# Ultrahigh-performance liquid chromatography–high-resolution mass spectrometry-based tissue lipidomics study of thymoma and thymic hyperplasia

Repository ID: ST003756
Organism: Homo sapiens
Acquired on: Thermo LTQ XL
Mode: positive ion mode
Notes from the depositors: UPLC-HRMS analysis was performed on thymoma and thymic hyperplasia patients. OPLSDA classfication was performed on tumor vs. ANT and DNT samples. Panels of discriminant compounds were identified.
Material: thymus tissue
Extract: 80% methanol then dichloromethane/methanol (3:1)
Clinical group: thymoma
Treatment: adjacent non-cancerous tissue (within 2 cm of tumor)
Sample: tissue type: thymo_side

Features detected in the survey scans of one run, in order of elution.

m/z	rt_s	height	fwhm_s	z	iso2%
237.113	58	3.7e3	14	-	-
282.315	58	3.7e3	8	-	-
408.335	58	3.6e3	7	-	-
384.337	59	1.5e4	28	1	-
485.359	59	7.8e3	6	-	-
280.270	59	7.7e3	5	-	-
263.237	59	7.3e3	7	-	-
413.265	59	6.8e3	34	-	-
321.326	59	6.1e3	5	-	-
409.877	59	5.5e3	7	-	-
738.607	59	4.5e3	6	-	-
394.352	60	4.1e4	6	1	-
617.597	60	3.3e4	9	1	-
302.246	60	3.0e4	6	1	-
351.323	60	2.4e4	6	-	-
415.041	60	1.9e4	6	-	-
364.215	60	1.8e4	7	-	-
325.321	60	1.5e4	9	-	-
456.289	60	1.1e4	7	-	-
318.219	60	7.7e3	7	-	-
417.040	60	7.2e3	5	-	-
348.238	60	6.9e3	7	-	-
384.383	60	3.1e3	12	-	-
350.327	61	4.1e4	6	1	-
190.126	61	1.8e4	5	-	-
581.398	61	1.3e4	9	1	-
258.222	61	9.7e3	7	-	-
530.210	61	8.9e3	7	-	-
306.300	61	8.5e3	9	-	-
583.413	61	7.4e3	23	-	-
470.341	61	6.9e3	6	-	-
356.316	61	6.8e3	31	-	-
716.550	61	5.9e3	7	-	-
488.394	61	5.8e3	9	-	-
442.345	61	5.8e3	7	-	-
134.063	61	5.7e3	6	-	-
429.456	61	5.6e3	7	-	-
384.328	61	5.4e3	6	-	-
370.367	61	5.1e3	7	-	-
378.357	61	4.9e3	5	-	-
